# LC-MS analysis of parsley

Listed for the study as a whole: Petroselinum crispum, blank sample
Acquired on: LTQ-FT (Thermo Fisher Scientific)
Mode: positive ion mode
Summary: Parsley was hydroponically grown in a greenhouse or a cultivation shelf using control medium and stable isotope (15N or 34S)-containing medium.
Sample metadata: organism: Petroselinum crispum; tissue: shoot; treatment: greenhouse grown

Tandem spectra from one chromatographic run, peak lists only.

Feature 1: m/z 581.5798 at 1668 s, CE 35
231.220 : 24.8
289.056 : 6.9
306.138 : 16.7
317.094 : 21.5
325.273 : 6.6
333.955 : 100.0
364.068 : 6.8
385.209 : 7.5
392.686 : 9.5
409.032 : 43.7
417.362 : 9.0
419.211 : 25.5
445.831 : 7.6
535.176 : 9.5
536.275 : 11.5
546.313 : 8.8
554.615 : 6.5
563.011 : 36.7

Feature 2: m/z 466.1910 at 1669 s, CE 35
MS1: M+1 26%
178.939 : 20.9
184.086 : 23.2
233.023 : 16.3
241.056 : 15.1
269.079 : 17.0
291.156 : 48.0
305.249 : 62.1
319.204 : 87.9
334.004 : 17.6
337.031 : 89.7
345.134 : 13.2
385.409 : 12.7
401.301 : 17.6
407.962 : 18.7
413.004 : 29.5
430.319 : 23.1
448.144 : 100.0
456.657 : 54.2

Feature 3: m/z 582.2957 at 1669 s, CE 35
184.898 : 12.0
231.186 : 33.3
305.976 : 49.1
333.970 : 100.0
339.086 : 8.8
384.144 : 5.3
389.688 : 5.3
398.260 : 5.5
402.411 : 13.4
409.208 : 34.8
423.956 : 10.9
442.319 : 16.0
450.047 : 10.5
453.094 : 11.5
462.298 : 7.0
491.469 : 7.6
535.816 : 6.0
564.182 : 17.8

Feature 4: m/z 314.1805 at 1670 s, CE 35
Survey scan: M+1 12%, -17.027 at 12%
102.999 : 7.3
120.924 : 100.0
134.900 : 4.3
151.926 : 46.1
168.067 : 3.9
247.921 : 2.1
282.322 : 2.8
285.874 : 3.0
296.201 : 45.0
297.079 : 21.4
300.117 : 8.5

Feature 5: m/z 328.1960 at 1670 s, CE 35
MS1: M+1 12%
103.043 : 9.7
121.027 : 100.0
121.950 : 64.7
147.129 : 8.8
167.019 : 5.4
174.892 : 13.4
215.119 : 23.9
248.214 : 6.8
250.955 : 24.5
252.973 : 33.4
271.150 : 20.1
283.125 : 8.3
284.053 : 8.4
285.063 : 9.5
288.092 : 5.6
293.147 : 8.2
311.220 : 69.6
312.319 : 6.3

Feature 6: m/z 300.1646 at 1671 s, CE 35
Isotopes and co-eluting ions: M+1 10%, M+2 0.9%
120.988 : 16.4
121.996 : 13.1
254.955 : 2.9
283.051 : 13.0
283.858 : 8.0
286.076 : 100.0
287.181 : 5.8

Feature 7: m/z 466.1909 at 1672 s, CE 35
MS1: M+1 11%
181.056 : 21.4
250.961 : 21.9
269.230 : 17.8
287.022 : 18.9
291.104 : 15.6
301.347 : 24.7
304.070 : 57.4
305.271 : 100.0
316.916 : 18.8
319.252 : 87.3
336.139 : 37.5
337.152 : 50.7
389.270 : 19.6
424.347 : 17.7
430.113 : 16.9
448.280 : 57.9
449.327 : 29.5
457.330 : 21.2

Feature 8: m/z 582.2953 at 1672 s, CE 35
254.235 : 10.7
314.235 : 7.9
317.345 : 11.7
334.053 : 100.0
349.159 : 8.3
350.037 : 15.0
370.369 : 14.1
409.080 : 13.0
412.974 : 9.2
435.126 : 20.9
441.178 : 20.3
453.202 : 24.7
520.543 : 31.2
523.113 : 16.5
529.417 : 10.7
535.961 : 16.1
564.138 : 48.9
565.468 : 8.4

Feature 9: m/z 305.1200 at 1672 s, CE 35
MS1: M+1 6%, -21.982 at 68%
143.037 : 100.0
185.019 : 8.8
203.058 : 4.8
258.891 : 3.1
286.958 : 6.2

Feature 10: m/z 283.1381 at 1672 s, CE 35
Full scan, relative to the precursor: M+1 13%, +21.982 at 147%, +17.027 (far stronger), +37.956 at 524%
95.004 : 26.4
109.060 : 24.8
121.055 : 15.1
122.861 : 10.4
135.136 : 19.8
137.029 : 6.4
143.190 : 7.5
149.112 : 15.5
163.052 : 19.6
176.957 : 7.8
205.177 : 5.4
212.975 : 5.8
221.096 : 9.2
237.082 : 39.6
239.015 : 8.9
247.203 : 46.5
252.107 : 5.7
265.169 : 100.0

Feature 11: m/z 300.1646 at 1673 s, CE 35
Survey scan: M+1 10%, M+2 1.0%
120.954 : 11.1
122.026 : 15.4
169.060 : 2.1
257.993 : 2.4
284.144 : 3.2
286.109 : 100.0
287.146 : 6.3

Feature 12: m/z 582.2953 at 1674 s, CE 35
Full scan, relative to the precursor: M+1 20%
231.067 : 26.9
263.058 : 24.5
334.103 : 49.7
340.314 : 16.3
351.093 : 14.0
368.160 : 35.1
380.080 : 25.4
396.112 : 22.7
409.346 : 17.2
420.461 : 31.1
428.510 : 43.8
440.655 : 13.7
453.120 : 15.0
489.240 : 17.8
531.140 : 17.3
540.069 : 18.2
550.276 : 22.7
564.192 : 100.0

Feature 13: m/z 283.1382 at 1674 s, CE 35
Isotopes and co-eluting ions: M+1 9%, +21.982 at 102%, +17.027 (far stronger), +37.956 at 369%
81.061 : 12.2
95.047 : 42.5
109.023 : 17.6
120.920 : 13.4
123.028 : 13.3
135.132 : 19.6
137.083 : 23.2
149.158 : 37.8
151.008 : 17.3
177.176 : 16.0
191.175 : 33.5
205.212 : 16.2
223.042 : 12.3
236.912 : 48.9
247.171 : 60.2
255.086 : 30.4
265.241 : 100.0
267.075 : 12.2

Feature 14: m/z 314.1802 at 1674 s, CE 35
102.933 : 4.1
121.002 : 100.0
129.035 : 3.7
135.017 : 6.5
136.041 : 2.4
151.994 : 36.4
168.028 : 7.0
251.075 : 2.5
254.079 : 2.8
269.073 : 2.4
270.268 : 3.8
271.005 : 2.0
285.301 : 2.6
286.334 : 10.5
296.212 : 34.0
297.068 : 16.1
300.096 : 4.4
305.148 : 2.6

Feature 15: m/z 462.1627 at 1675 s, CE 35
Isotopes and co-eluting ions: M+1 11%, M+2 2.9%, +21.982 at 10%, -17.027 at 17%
166.077 : 41.9
191.111 : 10.1
192.957 : 42.4
207.042 : 49.6
208.915 : 12.2
281.217 : 18.0
288.128 : 7.3
330.156 : 9.9
341.144 : 26.7
359.233 : 10.2
396.145 : 6.9
403.036 : 31.0
408.683 : 9.5
414.172 : 12.5
418.242 : 58.4
426.099 : 58.4
426.743 : 55.0
444.248 : 100.0

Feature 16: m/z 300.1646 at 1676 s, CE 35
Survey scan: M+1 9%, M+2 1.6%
121.043 : 10.8
121.997 : 9.4
255.050 : 3.7
286.051 : 100.0
287.208 : 5.3
291.858 : 2.2

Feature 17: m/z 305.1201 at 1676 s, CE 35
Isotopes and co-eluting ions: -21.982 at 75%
143.031 : 100.0
185.014 : 14.5
203.104 : 6.1
258.927 : 6.3
263.933 : 2.1
286.303 : 5.1
287.142 : 12.8
288.114 : 2.4
296.032 : 2.2

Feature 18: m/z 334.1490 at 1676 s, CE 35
118.991 : 2.7
136.972 : 86.4
172.085 : 8.1
190.031 : 8.6
201.238 : 5.5
202.147 : 2.9
232.100 : 10.4
244.023 : 6.4
244.940 : 4.3
245.842 : 4.1
271.274 : 3.6
275.166 : 2.7
281.065 : 100.0
288.000 : 2.6
289.929 : 4.0
293.085 : 2.7
298.266 : 9.3
316.076 : 33.0

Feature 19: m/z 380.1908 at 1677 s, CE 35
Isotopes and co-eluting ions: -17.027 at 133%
216.111 : 4.4
217.104 : 2.5
218.154 : 6.1
233.210 : 8.0
234.016 : 24.9
251.085 : 100.0
305.115 : 8.4
362.072 : 6.6

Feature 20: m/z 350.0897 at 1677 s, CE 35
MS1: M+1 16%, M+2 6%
169.963 : 13.5
187.986 : 100.0

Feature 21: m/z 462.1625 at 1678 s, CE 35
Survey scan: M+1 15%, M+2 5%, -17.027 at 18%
166.075 : 25.6
191.016 : 18.4
193.030 : 56.9
207.114 : 82.7
208.887 : 14.5
250.830 : 31.5
281.146 : 15.3
298.934 : 10.1
341.201 : 17.2
365.250 : 15.0
372.013 : 12.9
408.271 : 11.1
409.067 : 14.0
418.127 : 54.4
426.038 : 100.0
426.911 : 93.4
444.082 : 81.7
445.053 : 11.9

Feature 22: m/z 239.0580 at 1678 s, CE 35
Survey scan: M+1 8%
101.024 : 5.0
132.910 : 4.9
220.999 : 100.0

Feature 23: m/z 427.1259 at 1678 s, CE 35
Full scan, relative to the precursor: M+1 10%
159.022 : 9.3
197.173 : 10.4
213.181 : 51.6
214.038 : 55.4
215.147 : 38.7
247.225 : 29.6
265.169 : 14.8
294.145 : 69.4
310.277 : 15.0
312.299 : 14.3
327.341 : 14.0
330.166 : 100.0
334.327 : 12.3
339.398 : 9.2
352.172 : 12.0
391.240 : 13.3
408.251 : 20.5
409.189 : 85.3

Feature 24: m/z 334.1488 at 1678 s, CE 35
118.891 : 2.5
136.920 : 78.7
153.962 : 2.5
171.901 : 11.8
190.020 : 5.7
201.173 : 6.5
215.062 : 3.0
228.837 : 3.5
232.066 : 8.4
234.941 : 2.7
244.295 : 5.4
262.722 : 3.7
280.974 : 100.0
288.045 : 4.7
293.003 : 4.0
296.815 : 4.0
298.944 : 7.4
316.042 : 32.9

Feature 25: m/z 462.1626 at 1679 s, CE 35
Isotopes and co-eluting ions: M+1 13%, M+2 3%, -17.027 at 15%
166.051 : 34.3
173.175 : 17.5
192.931 : 63.1
193.901 : 28.2
207.125 : 76.3
208.943 : 22.4
210.851 : 17.6
247.179 : 25.6
250.882 : 28.3
264.915 : 22.6
281.057 : 12.5
341.103 : 34.6
372.208 : 17.9
381.261 : 13.1
416.089 : 11.9
418.199 : 91.4
444.150 : 100.0
445.072 : 26.7

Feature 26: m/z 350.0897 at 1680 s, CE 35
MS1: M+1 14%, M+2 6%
169.991 : 13.7
187.954 : 100.0

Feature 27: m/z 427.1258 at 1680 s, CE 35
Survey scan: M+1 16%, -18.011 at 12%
146.970 : 22.2
212.966 : 76.3
214.211 : 82.0
215.037 : 25.2
215.971 : 54.5
233.237 : 22.9
247.112 : 69.3
265.262 : 63.7
294.295 : 100.0
311.068 : 22.2
312.053 : 50.0
330.232 : 95.5
334.922 : 23.9
335.929 : 19.6
391.229 : 38.7
408.293 : 59.7
409.335 : 93.1
417.460 : 24.8

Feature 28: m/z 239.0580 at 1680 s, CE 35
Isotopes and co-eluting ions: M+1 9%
100.960 : 5.2
133.031 : 5.6
150.981 : 2.1
221.091 : 100.0

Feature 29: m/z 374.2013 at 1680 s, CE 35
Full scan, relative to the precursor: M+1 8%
195.108 : 100.0
355.970 : 10.7
356.863 : 32.4

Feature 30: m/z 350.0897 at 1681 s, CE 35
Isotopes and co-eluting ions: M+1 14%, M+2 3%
169.940 : 12.7
187.945 : 100.0

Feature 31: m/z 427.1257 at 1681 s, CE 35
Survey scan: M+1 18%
143.920 : 12.1
169.084 : 10.1
197.090 : 30.2
213.142 : 24.1
214.088 : 44.1
231.123 : 9.7
233.091 : 11.4
247.003 : 19.6
250.824 : 8.4
265.308 : 10.0
293.236 : 18.4
294.207 : 24.7
306.077 : 8.9
311.255 : 14.9
312.357 : 8.6
330.133 : 48.3
390.829 : 17.7
409.029 : 100.0

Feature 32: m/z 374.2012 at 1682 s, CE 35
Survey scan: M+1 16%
195.092 : 100.0
355.737 : 3.0
356.436 : 12.6
357.056 : 21.2

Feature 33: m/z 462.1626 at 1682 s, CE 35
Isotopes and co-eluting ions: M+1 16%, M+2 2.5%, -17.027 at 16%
166.217 : 26.1
166.998 : 9.9
193.205 : 19.5
207.016 : 16.4
208.087 : 14.2
287.132 : 14.9
360.137 : 30.5
382.161 : 37.1
388.287 : 10.8
417.085 : 18.4
419.018 : 10.2
423.796 : 10.9
427.171 : 67.9
427.895 : 66.9
433.418 : 16.3
444.960 : 100.0
445.945 : 18.0
453.825 : 27.7

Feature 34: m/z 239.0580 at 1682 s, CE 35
100.987 : 5.0
132.938 : 5.5
221.029 : 100.0

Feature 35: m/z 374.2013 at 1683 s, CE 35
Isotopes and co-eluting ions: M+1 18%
195.112 : 100.0
355.863 : 3.9
356.839 : 29.3

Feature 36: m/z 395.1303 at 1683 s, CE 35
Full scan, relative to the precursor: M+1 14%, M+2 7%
232.060 : 9.1
233.107 : 42.8
246.898 : 13.4
248.145 : 100.0
265.126 : 36.3
305.360 : 8.7
312.242 : 9.9
313.209 : 10.1
319.184 : 6.8
323.107 : 7.0
323.986 : 8.2
330.293 : 11.6
333.084 : 6.4
339.234 : 6.3
349.056 : 11.9
375.316 : 10.8
376.417 : 20.8
377.241 : 79.7

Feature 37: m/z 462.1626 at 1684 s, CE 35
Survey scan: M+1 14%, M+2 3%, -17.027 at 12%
193.119 : 19.3
194.008 : 30.2
195.196 : 20.2
209.057 : 45.9
241.216 : 13.4
251.782 : 16.1
280.858 : 13.5
301.194 : 15.5
318.938 : 15.8
333.960 : 17.5
338.262 : 14.2
346.218 : 15.1
375.064 : 13.2
388.005 : 14.5
409.399 : 23.6
417.255 : 14.4
419.335 : 37.9
445.128 : 100.0

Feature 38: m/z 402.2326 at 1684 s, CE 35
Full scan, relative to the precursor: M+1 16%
132.996 : 3.0
195.047 : 100.0

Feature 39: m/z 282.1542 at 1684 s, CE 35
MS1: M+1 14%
96.127 : 8.5
102.855 : 35.3
113.874 : 4.7
136.074 : 43.8
147.097 : 6.4
165.066 : 16.6
173.960 : 17.8
191.998 : 4.9
199.938 : 30.9
216.175 : 12.5
218.177 : 5.6
222.116 : 9.2
236.180 : 33.1
245.930 : 20.2
252.174 : 10.0
263.999 : 100.0
264.745 : 27.8
266.013 : 23.0

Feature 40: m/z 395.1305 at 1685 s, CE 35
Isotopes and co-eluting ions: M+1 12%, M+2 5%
187.205 : 8.0
233.106 : 47.1
248.242 : 85.4
263.050 : 9.9
265.104 : 100.0
266.095 : 25.6
274.141 : 9.5
289.189 : 8.5
307.108 : 8.4
330.333 : 14.2
335.326 : 11.6
341.186 : 45.3
350.241 : 8.4
372.873 : 13.4
375.992 : 20.6
377.247 : 91.1
386.266 : 27.5
387.112 : 11.4

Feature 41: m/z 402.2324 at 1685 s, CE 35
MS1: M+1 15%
133.025 : 2.6
195.069 : 100.0

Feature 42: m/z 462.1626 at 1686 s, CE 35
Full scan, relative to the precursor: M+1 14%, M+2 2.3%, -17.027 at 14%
192.038 : 10.4
194.056 : 24.8
208.117 : 13.2
226.943 : 15.2
250.815 : 10.1
252.109 : 14.8
266.909 : 11.5
301.047 : 14.5
328.865 : 10.7
334.244 : 12.8
345.968 : 24.7
373.244 : 11.8
409.934 : 15.1
416.815 : 16.6
418.980 : 16.3
427.683 : 100.0
443.527 : 18.1
445.504 : 42.5

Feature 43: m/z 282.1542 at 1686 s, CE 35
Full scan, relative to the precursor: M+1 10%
102.953 : 19.8
136.026 : 16.2
163.955 : 5.4
188.983 : 7.1
199.970 : 26.7
201.034 : 6.2
210.069 : 8.1
222.172 : 5.9
222.903 : 4.9
235.908 : 21.5
241.027 : 5.0
245.734 : 4.6
252.211 : 7.4
264.167 : 100.0
265.009 : 7.9
266.117 : 10.2
271.094 : 4.6
273.117 : 4.4

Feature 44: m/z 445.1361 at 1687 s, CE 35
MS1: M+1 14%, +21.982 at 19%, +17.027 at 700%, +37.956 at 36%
168.009 : 13.2
195.019 : 98.1
213.023 : 44.6
226.890 : 13.5
265.069 : 15.7
283.100 : 31.2
307.036 : 19.8
315.218 : 13.1
344.899 : 12.7
356.273 : 18.4
380.933 : 66.7
409.116 : 38.8
415.792 : 49.3
417.273 : 23.5
427.235 : 50.3
432.979 : 98.6
436.162 : 13.4
438.747 : 100.0

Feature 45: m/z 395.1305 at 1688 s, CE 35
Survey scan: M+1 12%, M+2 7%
189.852 : 7.8
195.084 : 4.0
232.798 : 30.3
241.094 : 7.2
244.070 : 6.9
248.114 : 38.7
259.283 : 7.2
265.154 : 100.0
266.001 : 29.3
277.254 : 4.3
305.244 : 3.8
311.152 : 9.3
330.386 : 25.1
340.183 : 4.6
357.823 : 17.6
376.278 : 11.0
377.191 : 23.6
386.203 : 15.1

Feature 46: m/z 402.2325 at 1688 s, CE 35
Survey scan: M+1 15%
133.079 : 3.0
195.016 : 100.0

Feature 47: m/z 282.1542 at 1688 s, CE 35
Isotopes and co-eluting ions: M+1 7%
102.959 : 40.5
150.068 : 7.2
165.001 : 8.5
173.999 : 30.2
199.908 : 100.0
203.209 : 8.8
205.139 : 7.7
210.107 : 7.1
228.873 : 9.4
235.836 : 44.8
250.065 : 6.2
251.219 : 10.7
254.210 : 10.0
264.094 : 93.8
264.809 : 35.4
266.280 : 7.9
266.980 : 10.5
268.221 : 7.9

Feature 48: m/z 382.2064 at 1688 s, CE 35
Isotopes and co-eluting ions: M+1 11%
166.999 : 17.7
214.235 : 7.1
218.234 : 19.1
220.179 : 40.7
233.974 : 6.1
235.887 : 31.3
251.184 : 23.7
253.177 : 100.0
275.245 : 5.6
293.078 : 13.0
307.233 : 6.9
311.249 : 4.7
328.084 : 6.2
329.323 : 5.6
338.275 : 4.4
346.036 : 14.8
346.953 : 9.1
364.161 : 50.0

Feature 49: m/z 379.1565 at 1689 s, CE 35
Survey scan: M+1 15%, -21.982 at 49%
217.053 : 100.0
218.113 : 2.3
231.021 : 3.5
232.081 : 2.4

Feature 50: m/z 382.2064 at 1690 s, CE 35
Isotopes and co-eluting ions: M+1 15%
137.085 : 4.4
149.149 : 5.3
167.038 : 18.3
218.091 : 13.2
220.140 : 30.0
234.220 : 4.4
235.927 : 35.4
250.956 : 9.3
252.202 : 21.6
253.080 : 100.0
293.086 : 10.6
307.102 : 19.0
311.105 : 3.8
328.237 : 11.3
345.992 : 4.5
347.006 : 4.6
364.119 : 50.0
364.882 : 7.2

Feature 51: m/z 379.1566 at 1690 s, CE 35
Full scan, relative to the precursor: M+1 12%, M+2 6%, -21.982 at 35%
217.064 : 100.0
218.146 : 2.4
231.049 : 2.8

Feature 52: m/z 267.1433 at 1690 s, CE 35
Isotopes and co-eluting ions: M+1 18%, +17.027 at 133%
104.916 : 14.2
109.148 : 6.4
123.124 : 9.9
137.106 : 5.7
179.130 : 13.0
189.058 : 5.4
202.034 : 6.2
203.240 : 11.6
207.034 : 16.4
210.973 : 7.1
220.783 : 21.3
230.848 : 23.8
236.973 : 20.3
239.117 : 9.5
249.264 : 100.0
250.042 : 35.4
251.075 : 59.6
257.840 : 6.8

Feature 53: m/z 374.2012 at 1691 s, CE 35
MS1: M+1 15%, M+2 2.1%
192.075 : 3.8
195.078 : 99.8
196.135 : 100.0
213.163 : 8.3
219.007 : 6.1
254.093 : 3.7
262.098 : 54.1
287.033 : 6.5
301.184 : 7.5
315.356 : 5.2
316.025 : 8.5
317.213 : 4.0
329.094 : 4.0
331.287 : 4.8
333.193 : 7.0
345.064 : 4.6
357.303 : 55.7
357.988 : 38.8

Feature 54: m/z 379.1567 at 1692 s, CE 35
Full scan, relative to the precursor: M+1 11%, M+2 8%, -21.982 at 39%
217.062 : 100.0
218.147 : 3.1

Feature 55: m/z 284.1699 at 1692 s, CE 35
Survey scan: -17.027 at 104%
94.954 : 15.4
105.001 : 25.7
109.002 : 14.7
135.028 : 13.7
136.143 : 10.1
151.104 : 15.5
191.160 : 11.8
196.062 : 8.9
209.919 : 12.0
238.070 : 13.1
239.045 : 15.1
240.138 : 9.0
247.174 : 20.5
254.255 : 10.4
265.221 : 23.1
266.186 : 100.0
267.040 : 28.5
270.139 : 29.9

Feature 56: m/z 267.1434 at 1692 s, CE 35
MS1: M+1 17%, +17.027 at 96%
105.012 : 7.9
120.159 : 9.7
153.070 : 5.9
175.112 : 6.7
179.124 : 16.6
185.139 : 9.1
206.990 : 16.8
209.268 : 5.7
221.078 : 17.0
223.062 : 14.5
231.112 : 5.5
239.078 : 6.6
243.879 : 6.0
249.070 : 100.0
249.969 : 14.9
251.045 : 25.7
252.064 : 11.5
258.073 : 6.6

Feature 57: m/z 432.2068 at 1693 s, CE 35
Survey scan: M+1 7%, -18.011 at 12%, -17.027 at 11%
166.056 : 81.2
196.238 : 7.8
252.240 : 24.6
252.972 : 100.0
270.270 : 11.4
281.763 : 49.0
285.089 : 12.2
295.135 : 6.3
313.663 : 6.6
327.321 : 6.7
329.041 : 10.6
358.174 : 9.9
365.893 : 7.1
386.815 : 7.1
396.196 : 5.8
405.693 : 7.8
414.167 : 95.1
414.946 : 31.4

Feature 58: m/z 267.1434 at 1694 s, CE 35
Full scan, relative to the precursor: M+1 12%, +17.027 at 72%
94.989 : 15.3
120.052 : 4.6
151.171 : 4.3
166.963 : 3.7
177.128 : 6.3
178.919 : 3.9
204.209 : 4.3
205.122 : 3.4
207.090 : 11.1
221.087 : 15.2
222.874 : 5.6
231.140 : 11.0
237.060 : 3.5
249.101 : 100.0
249.927 : 4.6
251.043 : 20.2
258.029 : 13.0
260.753 : 7.1

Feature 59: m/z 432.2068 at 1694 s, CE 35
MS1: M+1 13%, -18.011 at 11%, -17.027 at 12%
166.012 : 33.5
195.055 : 3.4
220.034 : 11.4
225.142 : 2.6
244.116 : 2.7
252.809 : 44.0
270.229 : 9.0
276.158 : 2.1
281.265 : 9.3
281.963 : 9.5
282.728 : 100.0
285.232 : 3.0
311.005 : 2.3
396.132 : 3.4
413.744 : 10.7
414.393 : 17.3
415.125 : 11.4
422.884 : 2.8

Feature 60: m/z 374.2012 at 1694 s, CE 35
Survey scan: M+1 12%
133.131 : 3.8
147.099 : 4.1
149.864 : 2.6
195.055 : 59.2
195.995 : 100.0
213.127 : 5.9
244.112 : 3.6
257.003 : 3.1
262.129 : 42.9
283.123 : 3.4
288.932 : 2.7
315.265 : 7.5
317.112 : 4.7
331.354 : 8.3
347.221 : 2.5
357.021 : 31.6
357.978 : 37.1
365.847 : 6.6

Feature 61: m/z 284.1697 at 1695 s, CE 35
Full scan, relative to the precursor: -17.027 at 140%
94.938 : 21.2
108.947 : 13.5
120.943 : 10.4
134.968 : 24.3
136.962 : 9.7
151.084 : 14.1
203.122 : 10.5
223.027 : 9.0
224.074 : 11.9
230.866 : 15.2
238.253 : 20.3
240.029 : 11.3
247.262 : 37.8
248.739 : 72.7
265.272 : 34.4
266.072 : 100.0
266.916 : 39.2
270.173 : 22.9

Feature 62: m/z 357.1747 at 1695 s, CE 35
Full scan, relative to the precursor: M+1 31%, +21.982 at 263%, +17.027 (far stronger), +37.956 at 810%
129.857 : 4.3
169.109 : 5.4
213.176 : 9.5
253.226 : 5.2
260.227 : 7.2
267.129 : 10.9
269.293 : 7.3
277.317 : 6.5
279.055 : 6.0
280.030 : 20.3
293.071 : 10.6
305.281 : 4.0
311.386 : 16.4
313.125 : 3.7
315.711 : 4.6
326.938 : 3.7
329.097 : 11.2
339.188 : 100.0

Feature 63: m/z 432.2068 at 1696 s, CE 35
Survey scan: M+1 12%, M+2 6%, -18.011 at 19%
166.006 : 51.8
195.107 : 4.5
220.127 : 12.2
252.760 : 100.0
259.148 : 9.3
270.211 : 23.1
280.871 : 9.3
295.099 : 8.1
303.285 : 6.7
314.818 : 6.1
322.379 : 4.4
341.006 : 8.5
348.214 : 5.1
351.093 : 10.2
387.731 : 8.3
396.182 : 5.8
414.470 : 87.3
423.111 : 7.7

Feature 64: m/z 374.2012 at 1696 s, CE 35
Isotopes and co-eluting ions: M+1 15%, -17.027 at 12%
116.035 : 5.1
195.095 : 71.9
196.114 : 100.0
199.946 : 2.6
213.080 : 2.7
256.092 : 3.4
262.085 : 41.1
282.331 : 2.6
289.107 : 2.1
292.866 : 4.7
311.050 : 8.6
315.343 : 4.5
317.268 : 6.0
331.166 : 7.0
333.927 : 2.9
356.694 : 12.0
357.818 : 57.4
365.887 : 12.9

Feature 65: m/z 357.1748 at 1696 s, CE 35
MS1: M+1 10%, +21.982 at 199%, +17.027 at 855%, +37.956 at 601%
134.963 : 17.4
184.947 : 9.2
194.853 : 30.4
214.897 : 9.0
224.939 : 8.7
232.135 : 11.4
255.083 : 11.8
267.189 : 7.7
267.810 : 7.4
269.081 : 8.3
291.320 : 9.8
297.226 : 21.9
309.131 : 8.5
311.006 : 11.8
327.326 : 15.5
328.859 : 7.7
338.922 : 100.0
340.235 : 11.6

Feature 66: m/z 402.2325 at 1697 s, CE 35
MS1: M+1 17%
133.067 : 3.3
134.031 : 2.6
177.146 : 2.7
195.077 : 100.0
196.036 : 79.7

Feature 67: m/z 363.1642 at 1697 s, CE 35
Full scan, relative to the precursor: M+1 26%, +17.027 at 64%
136.058 : 5.3
136.917 : 5.3
154.138 : 4.2
182.888 : 6.0
200.033 : 40.3
201.142 : 100.0
234.072 : 4.7
248.022 : 6.5
258.142 : 6.3
276.810 : 7.8
282.203 : 6.4
302.809 : 23.5
307.017 : 4.0
309.277 : 5.4
318.916 : 15.1
327.185 : 7.4
336.119 : 8.4
345.167 : 92.1

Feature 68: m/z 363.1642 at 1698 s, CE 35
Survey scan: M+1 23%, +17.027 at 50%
183.042 : 8.5
200.088 : 40.1
201.080 : 55.0
229.173 : 4.4
260.919 : 4.7
272.867 : 8.5
277.018 : 6.5
291.133 : 4.5
297.109 : 16.1
303.201 : 19.2
317.193 : 19.2
319.226 : 5.1
327.185 : 6.0
328.125 : 4.4
335.150 : 5.7
343.069 : 9.3
345.261 : 100.0
346.089 : 7.1

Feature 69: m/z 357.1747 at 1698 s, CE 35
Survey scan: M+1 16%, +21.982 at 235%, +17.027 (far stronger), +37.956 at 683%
130.096 : 14.8
137.150 : 6.0
154.123 : 4.9
162.934 : 5.6
165.091 : 4.6
191.204 : 12.7
195.090 : 45.5
239.154 : 31.9
244.123 : 11.4
267.031 : 5.6
271.151 : 11.6
297.181 : 9.5
311.054 : 53.3
313.217 : 7.4
323.163 : 10.6
329.062 : 15.7
339.157 : 100.0
341.285 : 4.2

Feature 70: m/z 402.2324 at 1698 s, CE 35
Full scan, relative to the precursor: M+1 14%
133.055 : 3.7
195.057 : 100.0
196.006 : 72.0

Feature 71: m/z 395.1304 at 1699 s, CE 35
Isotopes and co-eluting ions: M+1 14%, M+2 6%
156.072 : 10.5
215.984 : 21.8
232.966 : 19.6
234.145 : 49.1
246.285 : 9.8
249.079 : 16.1
249.914 : 22.5
264.231 : 9.2
265.210 : 12.4
266.973 : 100.0
276.013 : 10.6
289.093 : 7.3
314.035 : 8.9
335.206 : 7.2
337.375 : 6.4
338.229 : 6.9
377.250 : 9.2
378.242 : 31.4

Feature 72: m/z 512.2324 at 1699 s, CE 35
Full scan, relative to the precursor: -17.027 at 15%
165.998 : 32.6
187.842 : 15.6
285.356 : 18.0
286.119 : 25.5
291.867 : 19.4
302.858 : 16.7
326.861 : 15.4
335.213 : 39.6
336.165 : 81.9
350.196 : 31.7
366.832 : 15.1
378.327 : 23.9
448.178 : 33.2
448.938 : 15.8
476.294 : 28.3
480.157 : 62.4
494.136 : 100.0
495.254 : 29.2

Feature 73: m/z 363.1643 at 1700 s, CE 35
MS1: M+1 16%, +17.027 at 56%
130.903 : 4.9
147.018 : 5.5
156.177 : 4.2
201.188 : 51.7
229.214 : 4.5
255.053 : 5.8
273.209 : 8.4
284.701 : 3.5
298.829 : 3.0
303.147 : 8.7
317.160 : 28.1
319.231 : 33.2
327.773 : 3.3
331.018 : 3.7
335.065 : 3.2
343.394 : 4.4
345.224 : 100.0
348.826 : 3.3

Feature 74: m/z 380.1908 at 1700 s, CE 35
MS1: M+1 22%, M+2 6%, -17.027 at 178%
162.035 : 2.3
217.039 : 89.8
218.153 : 100.0
219.111 : 9.2
232.902 : 2.2
234.061 : 23.4
250.984 : 68.2
305.118 : 5.0
362.010 : 10.0
